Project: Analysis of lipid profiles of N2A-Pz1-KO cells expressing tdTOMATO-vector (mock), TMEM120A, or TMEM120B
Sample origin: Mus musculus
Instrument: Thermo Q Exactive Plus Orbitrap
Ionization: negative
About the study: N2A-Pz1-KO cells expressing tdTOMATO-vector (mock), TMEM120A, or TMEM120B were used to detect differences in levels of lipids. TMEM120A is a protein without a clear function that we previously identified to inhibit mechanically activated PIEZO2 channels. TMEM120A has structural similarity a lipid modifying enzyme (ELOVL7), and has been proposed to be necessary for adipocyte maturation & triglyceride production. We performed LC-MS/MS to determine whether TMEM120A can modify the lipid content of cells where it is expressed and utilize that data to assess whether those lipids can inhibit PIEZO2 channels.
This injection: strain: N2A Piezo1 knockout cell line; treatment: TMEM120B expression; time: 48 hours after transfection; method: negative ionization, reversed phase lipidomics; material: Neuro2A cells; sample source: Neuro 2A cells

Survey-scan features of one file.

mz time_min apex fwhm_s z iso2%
382.377 13.89 1.2e5 6 - -
966.223 13.89 1.1e5 4 - -
426.876 13.89 4.8e4 3 - -
816.557 13.90 3.3e5 9 - -
611.545 13.90 9.8e4 13 - -
835.532 13.90 8.9e4 7 - -
213.150 13.90 8.4e4 37 - -
718.315 13.90 6.8e4 6 - -
781.608 13.91 2.1e5 8 - -
597.473 13.91 1.3e5 6 - -
730.562 13.91 1.1e5 9 - -
841.618 13.91 1.0e5 10 - -
866.651 13.91 8.5e4 8 - -
241.145 13.91 6.5e4 19 - -
663.629 13.92 2.5e5 9 1 -
572.501 13.92 1.4e5 2 - -
810.530 13.92 1.0e5 4 - -
389.289 13.92 1.0e5 4 - -
293.176 13.92 1.0e5 33 - -
854.594 13.92 8.0e4 4 - -
243.179 13.92 7.6e4 4 - -
764.563 13.92 5.3e4 10 - -
571.497 13.92 1.9e5 10 - -
762.548 13.92 1.1e5 6 - -
256.240 13.92 8.4e4 10 - -
835.617 13.92 6.8e4 5 - -
635.634 13.92 6.2e4 6 - -
610.542 13.93 2.9e5 8 - -
738.545 13.93 1.8e5 10 - -
732.556 13.93 1.6e5 4 - -
530.450 13.93 8.1e4 4 - -
831.614 13.94 3.0e5 10 - -
849.549 13.94 2.6e5 9 - -
888.624 13.94 1.5e5 10 - -
467.410 13.94 1.2e5 10 - -
874.559 13.94 1.2e5 6 1 -
1142.554 13.94 1.1e5 9 - -
945.648 13.94 9.7e4 6 - -
857.632 13.94 9.1e4 9 - -
270.252 13.94 6.5e4 12 - -
361.257 13.94 5.8e4 4 - -
241.181 13.94 4.8e4 5 - -
326.187 13.95 3.0e5 20 - -
904.289 13.95 2.1e5 10 - -
1191.782 13.95 1.2e5 7 1 -
509.457 13.95 9.6e4 15 - -
337.311 13.95 7.8e4 5 - -
489.385 13.95 7.8e4 10 - -
228.160 13.95 4.5e4 4 - -
982.327 13.96 2.1e5 10 - -
808.593 13.96 1.8e5 9 - -
817.558 13.96 1.6e5 11 - -
764.546 13.96 1.3e5 13 1 -
715.548 13.96 1.1e5 11 - -
1165.767 13.96 8.2e4 7 - -
867.597 13.96 7.5e4 12 - -
781.575 13.97 2.3e5 9 - -
1163.752 13.97 8.2e4 4 - -
802.562 13.97 6.3e4 6 - -
211.134 13.97 5.9e4 5 - -
598.516 13.98 1.9e5 10 - -
623.489 13.98 1.3e5 9 - -
861.606 13.98 1.2e5 13 - -
454.296 13.98 1.2e5 11 - -
731.563 13.98 1.0e5 8 - -
739.549 13.98 9.3e4 10 - -
952.629 13.98 9.1e4 8 - -
689.550 13.98 7.5e4 10 - -
569.526 13.98 7.0e4 11 - -
524.024 13.98 5.9e4 2 - -
898.263 13.98 2.2e5 8 - -
782.567 13.98 2.2e5 3 1 -
878.631 13.98 2.2e5 8 - -
714.545 13.98 1.3e5 14 - -
882.625 13.98 1.3e5 5 - -
892.646 13.98 1.3e5 12 - -
1114.524 13.98 1.3e5 7 - -
645.557 13.98 1.2e5 3 - -
634.622 13.98 1.2e5 9 - -
962.672 13.98 8.2e4 6 - -
891.597 13.98 7.6e4 8 - -
667.515 13.98 7.3e4 11 - -
623.014 13.99 2.2e5 7 - -
659.546 13.99 1.9e5 17 - -
832.325 13.99 1.0e5 10 - -
758.573 13.99 9.0e4 6 - -
705.555 14.00 2.4e5 9 - -
527.446 14.00 1.8e5 11 1 101
902.613 14.00 1.6e5 8 1 -
204.940 14.00 9.6e4 9 - -
746.554 14.00 9.1e4 9 - -
627.549 14.00 8.1e4 8 - -
699.479 14.00 6.4e4 38 - -
807.588 14.01 3.3e5 10 - -
473.382 14.01 2.8e5 8 1 -
586.516 14.01 2.7e5 12 1 -
1112.960 14.01 1.0e5 8 1 -
905.292 14.01 9.1e4 9 - -
389.289 14.01 7.7e4 6 - -
1126.656 14.01 7.3e4 4 - -
232.975 14.01 6.8e4 9 - -
477.027 14.01 4.7e4 5 - -
435.421 14.02 2.6e5 15 - -
605.478 14.02 2.4e5 12 - -
912.634 14.02 2.1e5 16 1 -
250.976 14.02 1.9e5 222 - -
923.284 14.02 1.8e5 11 - -
842.631 14.02 7.4e4 6 - -
810.530 14.02 6.2e4 5 - -
479.024 14.02 5.1e4 8 - -
814.643 14.03 2.4e5 11 1 19
784.549 14.03 1.9e5 12 1 -
823.618 14.03 1.5e5 8 - -
233.155 14.03 1.2e5 320 - -
534.000 14.03 8.9e4 53 - -
621.474 14.03 8.5e4 9 - -
279.164 14.03 6.3e4 8 - -
443.066 14.03 6.0e4 3 - -
413.363 14.03 4.8e4 4 - -
555.384 14.04 8.5e4 8 - -
463.346 14.04 6.5e4 12 - -
201.113 14.04 5.8e4 5 - -
367.133 14.04 4.2e4 6 - -
429.376 14.05 2.7e5 10 1 33
780.556 14.05 1.9e5 14 1 -
633.619 14.05 1.7e5 10 - -
920.639 14.05 1.5e5 27 - -
427.379 14.05 1.5e5 8 - -
213.186 14.05 1.5e5 431 - -
609.902 14.05 8.7e4 59 - -
225.150 14.05 5.4e4 8 - -
833.638 14.05 2.2e5 13 - -
472.386 14.05 1.6e5 9 - -
1154.969 14.05 1.4e5 7 1 -
825.581 14.05 9.2e4 15 - -
542.490 14.05 8.5e4 10 - -
389.269 14.05 7.2e4 3 - -
739.512 14.05 7.1e4 10 - -
673.506 14.05 7.1e4 8 - -
893.650 14.05 6.7e4 15 - -
715.565 14.05 6.6e4 13 - -
988.687 14.05 5.1e4 4 - -
756.557 14.06 3.4e5 14 - -
792.615 14.06 2.4e5 9 - -
719.544 14.06 2.0e5 9 1 -
850.637 14.06 1.9e5 13 - -
606.481 14.06 1.3e5 12 - -
686.573 14.06 9.2e4 10 - -
436.424 14.06 9.0e4 16 - -
475.377 14.06 8.5e4 5 - -
879.655 14.06 5.3e4 10 - -
847.404 14.06 5.0e4 4 - -
661.439 14.06 4.6e4 6 - -
909.644 14.07 3.4e5 13 - -
772.571 14.07 1.4e5 5 - -
473.282 14.08 1.9e5 12 - -
818.573 14.08 1.7e5 17 1 -
780.571 14.08 1.6e5 6 - -
660.550 14.08 9.3e4 13 - -
403.335 14.08 8.0e4 9 - -
215.092 14.08 6.5e4 12 - -
277.144 14.08 4.8e4 4 - -
757.561 14.09 2.0e5 9 - -
930.634 14.09 1.8e5 14 - -
824.576 14.09 1.4e5 11 - -
492.889 14.09 7.3e4 330 - -
428.379 14.10 7.1e4 11 - -
687.578 14.10 6.0e4 4 - -
460.330 14.10 5.6e4 4 - -
881.650 14.11 1.2e5 16 - -
647.573 14.11 7.0e4 10 - -
451.444 14.11 4.5e4 4 - -
555.536 14.11 1.5e5 10 1 -
651.912 14.11 7.4e4 31 - -
315.254 14.11 5.3e4 4 - -
908.358 14.11 5.0e4 14 - -
727.531 14.11 4.1e4 8 - -
265.048 14.11 4.1e4 8 - -
897.645 14.12 2.3e5 15 - -
579.394 14.12 1.9e5 13 1 -
850.562 14.12 1.4e5 11 - -
849.317 14.12 8.4e4 10 - -
313.078 14.12 6.1e4 56 - -
802.563 14.12 5.5e4 3 - -
845.842 14.12 5.3e4 8 - -
798.600 14.12 4.6e4 6 - -
788.528 14.12 4.5e4 5 - -
1021.273 14.13 3.4e5 11 1 -
740.561 14.13 1.0e5 17 - -
649.505 14.13 8.4e4 16 - -
564.536 14.13 8.2e4 8 - -
824.293 14.13 7.2e4 5 - -
885.645 14.13 5.6e4 12 - -
256.240 14.13 4.7e4 6 - -
450.440 14.14 1.8e5 11 - -
880.646 14.14 1.8e5 14 - -
921.644 14.14 1.2e5 18 - -
602.509 14.14 1.2e5 11 - -
910.647 14.14 1.1e5 10 - -
822.296 14.14 9.0e4 5 - -
601.516 14.15 1.6e5 10 - -
934.656 14.15 1.5e5 15 - -
474.286 14.15 6.8e4 9 - -
201.077 14.15 4.2e4 2 - -
1081.319 14.16 8.2e4 13 - -
836.548 14.16 7.6e4 8 - -
289.031 14.16 4.9e4 3 - -
931.637 14.16 4.2e4 3 - -
424.424 14.17 4.1e4 6 - -
699.543 14.17 2.1e5 16 - -
834.625 14.17 1.1e5 10 - -
834.565 14.17 9.8e4 9 1 -
840.661 14.17 8.4e4 11 - -
851.565 14.17 8.2e4 11 - -
741.564 14.17 6.2e4 10 - -
204.940 14.17 5.4e4 4 - -
229.969 14.17 4.7e4 8 - -
782.571 14.18 1.8e5 12 - -
626.528 14.18 1.2e5 8 - -
419.389 14.18 9.6e4 12 - -
748.569 14.18 8.6e4 9 - -
832.664 14.18 8.4e4 7 - -
932.698 14.18 6.6e4 17 - -
309.280 14.18 5.9e4 13 - -
232.975 14.18 5.0e4 3 - -
315.229 14.18 4.7e4 26 - -
859.647 14.19 2.4e5 9 - -
875.617 14.19 1.4e5 15 1 -
884.641 14.19 1.2e5 12 - -
429.051 14.19 1.0e5 112 - -
807.552 14.19 8.8e4 10 - -
643.496 14.19 7.8e4 13 - -
1004.729 14.19 6.7e4 11 - -
1010.632 14.19 5.7e4 15 - -
482.429 14.19 4.9e4 8 - -
1080.315 14.20 1.5e5 13 - -
793.618 14.20 1.2e5 23 - -
797.583 14.20 7.9e4 8 - -
866.675 14.20 5.7e4 8 - -
867.597 14.20 5.1e4 5 - -
716.561 14.21 2.9e5 12 1 -
935.659 14.21 1.1e5 14 - -
700.546 14.21 9.7e4 7 - -
876.576 14.21 8.3e4 9 - -
754.623 14.21 8.2e4 22 - -
239.060 14.21 8.1e4 74 - -
599.500 14.21 7.1e4 9 - -
201.941 14.21 6.4e4 3 - -
677.683 14.21 5.5e4 9 - -
293.179 14.21 5.5e4 15 - -
1030.744 14.21 5.2e4 12 - -
955.649 14.22 1.9e5 12 - -
653.547 14.22 1.5e5 11 1 -
669.511 14.22 1.1e5 8 - -
810.564 14.22 9.2e4 16 1 -
239.095 14.22 6.7e4 6 - -
990.645 14.22 5.3e4 7 - -
809.639 14.23 1.8e5 13 - -
858.681 14.23 1.6e5 11 1 -
831.661 14.23 1.4e5 15 - -
783.575 14.23 1.4e5 9 - -
628.479 14.23 7.3e4 14 - -
861.645 14.24 3.1e5 13 - -
705.678 14.24 1.8e5 9 1 -
848.598 14.24 1.2e5 9 - -
877.580 14.24 5.2e4 10 - -
729.619 14.24 4.8e4 6 - -
889.637 14.24 1.8e5 12 - -
699.522 14.24 1.4e5 11 - -
481.426 14.24 1.2e5 10 - -
681.532 14.25 6.3e4 11 - -
732.573 14.25 5.5e4 5 - -
253.145 14.25 5.2e4 12 - -
201.113 14.25 4.9e4 10 - -
857.678 14.26 2.5e5 16 - -
844.646 14.26 1.7e5 20 1 -
922.657 14.26 1.2e5 11 1 -
766.578 14.26 6.8e4 10 - -
783.591 14.26 6.1e4 11 - -
383.380 14.26 5.8e4 5 - -
555.442 14.27 1.7e5 11 1 -
432.868 14.27 8.6e4 356 - -
830.594 14.27 6.2e4 4 - -
810.642 14.27 5.0e4 6 - -
641.547 14.27 4.7e4 6 - -
868.647 14.28 1.6e5 11 - -
601.460 14.28 7.5e4 10 - -
687.522 14.28 4.7e4 8 - -
382.377 14.29 2.9e5 12 - -
759.580 14.29 2.8e5 9 1 17
946.337 14.29 2.5e5 10 1 -
1118.292 14.29 1.2e5 11 - -
467.303 14.29 5.0e4 3 - -
675.522 14.30 2.7e5 11 - -
809.605 14.30 2.6e5 16 - -
756.583 14.30 1.4e5 8 - -
852.577 14.30 1.4e5 12 1 -
782.588 14.30 1.1e5 13 - -
862.648 14.30 9.2e4 13 - -
820.638 14.30 7.8e4 10 - -
743.580 14.30 6.0e4 17 - -
443.391 14.30 4.7e4 4 - -
948.673 14.30 4.4e4 5 - -
705.565 14.30 2.8e5 11 - -
638.573 14.30 1.9e5 17 1 -
407.389 14.30 1.0e5 9 - -
869.651 14.30 1.0e5 13 - -
226.058 14.30 9.4e4 39 - -
836.582 14.30 6.9e4 14 - -
627.476 14.30 6.1e4 11 - -
621.474 14.30 5.3e4 3 - -
821.568 14.30 5.3e4 16 - -
626.548 14.31 3.4e5 10 1 -
599.528 14.31 1.4e5 11 - -
625.580 14.31 9.8e4 10 - -
241.145 14.31 5.7e4 12 - -
652.951 14.31 4.7e4 5 - -
820.587 14.32 1.7e5 11 1 -
887.660 14.32 1.6e5 15 1 -
537.488 14.32 1.0e5 16 - -
361.257 14.32 7.7e4 12 - -
298.156 14.32 4.6e4 10 - -
836.625 14.33 1.7e5 16 - -
882.661 14.33 1.5e5 14 1 -
1119.296 14.33 6.2e4 10 - -
890.639 14.33 4.4e4 9 - -
676.525 14.34 1.5e5 11 - -
725.537 14.34 1.4e5 9 - -
742.576 14.34 1.3e5 10 - -
695.529 14.34 7.3e4 11 - -
717.581 14.34 5.8e4 17 - -
557.478 14.34 5.5e4 8 - -
853.640 14.34 4.2e4 4 - -
843.680 14.35 2.6e5 10 1 -
758.573 14.35 1.6e5 11 - -
735.578 14.35 9.3e4 11 1 -
810.608 14.35 9.1e4 3 - -
706.568 14.35 8.0e4 10 - -
695.548 14.35 7.8e4 19 1 -
286.000 14.35 6.6e4 19 - -
709.564 14.35 6.2e4 20 - -
713.537 14.35 4.5e4 4 - -
812.581 14.36 3.1e5 13 - -
906.661 14.36 4.7e4 6 - -
808.602 14.37 3.0e5 16 - -
908.698 14.37 2.5e5 11 1 -
495.442 14.37 6.5e4 10 - -
600.532 14.37 6.3e4 12 - -
996.653 14.37 4.9e4 17 - -
835.620 14.37 3.1e5 17 - -
568.550 14.37 1.9e5 9 - -
810.598 14.37 1.2e5 8 1 -
653.527 14.37 1.0e5 11 - -
527.395 14.37 7.7e4 13 - -
784.588 14.37 7.2e4 15 - -
714.598 14.37 5.0e4 3 - -
702.605 14.37 4.8e4 10 - -
215.092 14.37 4.7e4 12 - -
599.500 14.37 4.4e4 5 - -
317.250 14.38 1.3e5 43 - -
798.594 14.38 1.1e5 6 - -
861.672 14.38 6.9e4 9 - -
785.593 14.38 6.6e4 13 - -
826.610 14.38 6.6e4 9 - -
645.558 14.38 6.5e4 11 - -
624.919 14.38 5.9e4 18 - -
239.096 14.38 5.6e4 39 - -
804.577 14.38 5.1e4 5 - -
761.596 14.38 5.0e4 6 - -
583.494 14.38 4.8e4 11 - -
976.666 14.38 4.5e4 13 - -
886.657 14.39 2.2e5 18 - -
927.680 14.39 1.0e5 13 - -
611.573 14.39 8.8e4 11 - -
848.687 14.39 6.6e4 9 - -
768.593 14.39 5.6e4 12 - -
821.633 14.39 5.2e4 8 - -
910.705 14.39 5.0e4 7 - -
594.963 14.39 4.6e4 9 - -
740.642 14.39 4.6e4 9 - -
936.720 14.39 4.3e4 5 - -
649.539 14.39 4.1e4 6 - -
573.435 14.40 1.7e5 12 - -
813.584 14.40 1.7e5 15 - -
874.700 14.40 1.5e5 8 - -
916.655 14.40 1.2e5 15 - -
651.948 14.40 1.2e5 42 - -
896.668 14.40 8.2e4 11 - -
810.608 14.40 6.5e4 6 - -
318.905 14.40 5.3e4 34 - -
622.520 14.40 5.0e4 9 - -
204.940 14.40 5.0e4 14 - -
834.618 14.40 4.9e4 9 - -
685.590 14.40 4.4e4 7 - -
873.075 14.40 4.1e4 4 - -
479.024 14.40 4.1e4 4 - -
690.573 14.41 1.0e5 7 - -
847.649 14.41 1.0e5 11 - -
765.529 14.41 4.1e4 7 - -
928.684 14.42 7.3e4 9 - -
